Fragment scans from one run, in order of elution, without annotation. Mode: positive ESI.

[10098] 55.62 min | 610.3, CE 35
#Ion m/z	height
448.2	100
397.2	85
449.2	23
398.2	23
577.2	19
195.1	17
365.2	12
436.2	12
368.2	10
236.1	8
578.3	6
366.2	5
174.1	3
434.2	3
592.3	3
224.1	3
591.3	3
437.2	2

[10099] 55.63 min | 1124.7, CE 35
#Ion m/z	height
1066.6	100
1065.6	29
1106.6	23
995.6	8
1105.7	8
1038.7	6
1067.6	6
1096.5	3
994.4	3
864.5	3
863.7	3
1037.6	2
949.5	2
1062.7	1
899.6	1
898.4	1
1107.5	1

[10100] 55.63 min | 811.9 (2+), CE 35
#Ion m/z	height
736.8	100
680.2	74
737.5	63
681.0	44
1165.5	30
723.1	28
666.3	25
1222.5	15
789.0	15
667.0	13
788.3	13
1166.5	13
794.0	12
1164.5	11
1066.5	11
728.1	10
1223.5	9
1221.6	6

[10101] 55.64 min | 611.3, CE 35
#Ion m/z	height
449.2	100
398.2	87
448.2	44
397.2	41
578.2	30
450.2	18
195.1	17
399.2	14
366.2	13
437.2	11
369.2	10
436.2	9
236.2	8
196.2	8
365.2	7
579.3	6
368.2	6
237.1	5

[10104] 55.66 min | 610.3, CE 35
#Ion m/z	height
448.2	100
397.2	88
449.2	22
577.2	20
398.3	20
195.1	18
436.0	15
365.2	14
368.2	11
236.3	8
578.2	7
366.2	5
174.2	4
224.1	3
434.2	3
437.2	3
336.2	3
348.2	2

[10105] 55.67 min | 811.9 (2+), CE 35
#Ion m/z	height
736.9	100
680.6	55
1165.5	20
679.9	17
788.6	17
666.6	13
722.8	13
1222.4	11
1166.5	10
1066.5	9
1164.5	9
723.5	7
738.0	7
666.0	7
681.5	5
794.1	5
1223.5	5
1065.5	5

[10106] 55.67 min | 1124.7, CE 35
#Ion m/z	height
1066.6	100
1065.5	47
1106.6	28
1105.6	11
995.6	8
1038.7	6
1067.7	6
994.6	4
864.5	4
1096.6	3
863.3	3
949.7	3
1037.5	3
1062.8	2
899.6	2
1095.6	1
967.6	1
898.7	1

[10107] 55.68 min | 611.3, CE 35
#Ion m/z	height
449.2	100
398.3	92
397.2	44
448.2	44
578.3	31
450.2	21
195.1	16
366.2	15
399.3	14
437.2	13
369.2	9
196.1	9
236.2	8
436.2	8
579.3	7
365.2	6
368.2	6
367.2	5

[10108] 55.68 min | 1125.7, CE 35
#Ion m/z	height
1067.6	100
1066.7	65
1107.6	30
1106.5	13
996.6	12
1068.7	7
1039.5	6
995.3	6
1065.8	5
1097.7	4
1038.6	4
864.5	3
865.4	3
1096.7	2
900.0	2
1063.6	2
950.7	2
1108.5	2

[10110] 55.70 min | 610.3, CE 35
#Ion m/z	height
448.2	100
397.2	88
449.2	22
398.2	19
577.2	18
195.2	18
365.2	14
436.1	14
368.2	10
578.3	8
236.1	8
366.2	4
174.2	3
592.2	3
437.3	3
434.2	3
224.2	3
591.3	3

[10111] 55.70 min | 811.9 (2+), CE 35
#Ion m/z	height
736.7	100
680.2	66
737.4	56
666.3	31
681.0	29
1165.5	27
722.8	20
788.3	17
1222.5	14
1066.5	11
1166.5	11
793.6	10
1164.5	9
789.1	8
723.6	8
667.0	7
1223.5	6
728.5	6

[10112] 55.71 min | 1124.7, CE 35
#Ion m/z	height
1065.6	100
1066.6	92
1106.6	26
1105.6	23
994.6	9
995.5	8
1037.6	5
1038.6	5
863.5	4
1067.7	4
864.5	4
1096.6	3
1095.6	3
948.6	2
949.6	2
898.7	2
1062.7	2
1061.6	2

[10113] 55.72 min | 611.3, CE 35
#Ion m/z	height
449.2	100
398.2	89
448.3	56
397.2	43
578.2	29
450.2	21
195.1	18
399.3	16
366.3	14
437.2	13
369.3	9
236.2	8
196.1	8
579.2	7
436.3	6
365.2	6
368.2	6
593.3	5

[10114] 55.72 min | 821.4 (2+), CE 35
#Ion m/z	height
1226.5	100
804.1	99
682.2	99
676.8	90
1169.5	85
1246.6	71
668.2	60
1247.6	59
478.2	52
583.3	50
668.9	49
1133.4	48
702.0	42
1134.6	41
682.9	40
660.1	35
733.8	34
1363.5	34

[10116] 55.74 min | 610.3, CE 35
#Ion m/z	height
448.2	100
397.2	84
398.2	20
449.2	19
577.2	19
195.1	16
436.1	13
365.2	12
368.2	10
578.2	8
236.3	8
366.2	4
174.1	4
592.2	3
224.1	3
437.1	3
434.3	3
591.3	2

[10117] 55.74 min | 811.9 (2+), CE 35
#Ion m/z	height
737.0	100
680.9	53
680.1	41
737.9	18
1165.4	18
1166.6	16
788.6	15
666.2	15
723.2	14
667.0	9
1222.6	8
1164.6	8
1066.4	8
793.7	7
1065.4	6
1067.4	6
1223.5	6
727.9	5

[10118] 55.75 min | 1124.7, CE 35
#Ion m/z	height
1066.6	100
1065.6	100
1106.6	28
1105.6	23
994.5	9
995.6	9
1037.7	6
1067.7	5
1038.6	5
864.5	4
863.5	4
1095.6	4
1062.7	3
1096.6	3
949.7	2
898.5	2
948.6	2
1061.6	2

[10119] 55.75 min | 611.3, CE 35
#Ion m/z	height
449.2	100
398.2	95
448.2	44
397.2	36
578.3	25
195.1	17
450.2	16
366.2	14
399.3	14
437.3	11
369.2	11
196.1	8
236.1	7
436.2	7
365.3	6
368.3	6
579.3	6
592.3	6

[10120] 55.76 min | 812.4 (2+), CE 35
#Ion m/z	height
737.1	100
737.9	68
680.8	57
681.5	30
680.1	27
723.7	22
1166.5	20
1165.5	17
789.5	15
794.2	15
788.8	13
666.2	13
667.5	12
666.9	12
1223.5	11
722.7	10
1167.4	10
1067.5	9

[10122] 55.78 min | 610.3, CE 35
#Ion m/z	height
448.1	100
397.2	87
449.3	24
577.3	22
398.2	19
195.1	18
365.3	14
436.2	12
368.2	10
236.1	8
578.2	7
366.2	4
437.2	3
592.2	3
224.1	3
174.2	3
434.2	2
336.1	2

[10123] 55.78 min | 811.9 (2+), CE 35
#Ion m/z	height
736.7	100
680.2	63
737.4	60
681.0	33
1165.5	25
788.5	23
666.2	20
722.7	15
1166.5	14
1222.5	13
666.9	12
1164.5	11
793.6	11
1066.4	10
723.4	9
1223.5	7
728.1	7
1065.4	6

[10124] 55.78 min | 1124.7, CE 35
#Ion m/z	height
1066.6	100
1065.6	97
1106.6	27
1105.6	24
994.5	9
995.5	9
1038.6	6
1037.6	5
863.5	5
1067.6	4
1096.5	4
864.5	4
949.6	3
1095.5	3
898.5	3
1062.8	2
948.5	2
1061.8	2

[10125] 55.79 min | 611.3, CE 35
#Ion m/z	height
449.2	100
398.2	83
448.2	41
397.3	37
578.2	24
450.2	16
195.1	13
366.2	13
399.3	12
437.2	12
369.3	9
236.1	7
196.1	6
365.2	5
436.2	5
368.3	5
579.3	5
237.1	4

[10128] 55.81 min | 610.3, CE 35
#Ion m/z	height
448.2	100
397.2	82
449.3	21
398.2	19
577.2	19
195.1	16
436.1	15
365.2	12
368.2	11
578.2	9
236.2	7
366.2	4
174.1	3
434.3	3
224.3	3
592.2	3
437.3	2
192.3	2

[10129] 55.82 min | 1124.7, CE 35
#Ion m/z	height
1066.6	100
1065.6	37
1106.6	24
995.5	7
1105.6	7
1038.6	6
1067.6	6
994.5	4
1096.6	4
864.5	3
1107.6	2
1062.6	2
949.5	2
899.6	2
863.5	2
898.6	1
1037.5	1
967.7	1

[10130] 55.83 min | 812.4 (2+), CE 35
#Ion m/z	height
737.6	100
681.1	62
789.5	26
736.7	24
680.2	20
666.6	18
738.4	15
1167.5	14
1166.5	13
794.5	13
723.2	12
667.4	12
1165.5	12
723.9	11
1224.6	8
682.0	8
1223.5	7
1067.4	7

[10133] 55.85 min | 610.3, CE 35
#Ion m/z	height
448.2	100
397.3	89
449.2	23
398.4	19
577.2	18
195.1	16
436.1	13
365.3	11
368.2	10
578.3	8
236.2	7
366.3	6
174.2	4
592.3	3
192.1	3
224.2	3
434.1	3
369.3	2

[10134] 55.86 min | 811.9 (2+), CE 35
#Ion m/z	height
736.8	100
680.2	68
737.4	55
680.9	39
1165.5	26
666.2	24
788.3	18
722.8	17
1222.5	14
793.6	13
1164.7	13
723.5	12
1066.5	11
1166.5	11
789.1	11
667.0	10
1223.5	8
728.5	7

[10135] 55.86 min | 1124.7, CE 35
#Ion m/z	height
1065.6	100
1066.6	94
1106.5	26
1105.6	24
994.5	8
995.6	8
1038.6	6
1037.6	6
863.5	4
1067.6	4
1095.6	4
1096.5	3
864.5	3
949.6	3
948.6	2
899.6	2
1062.7	2
1061.6	2

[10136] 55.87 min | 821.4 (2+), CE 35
#Ion m/z	height
804.1	100
668.4	82
682.4	81
1226.5	76
1133.4	72
1169.4	69
1246.4	68
676.9	67
738.8	67
799.1	54
691.0	49
577.2	44
1247.6	44
478.3	43
1227.5	42
962.5	41
1170.5	37
804.9	35

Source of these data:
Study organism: Spinacia oleracea
Acquired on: LTQ-FT (Thermo Fisher Scientific)
Sample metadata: organism: Spinacia oleracea; treatment: UV cut film; cultivar: Kanaji; tissue: leaf
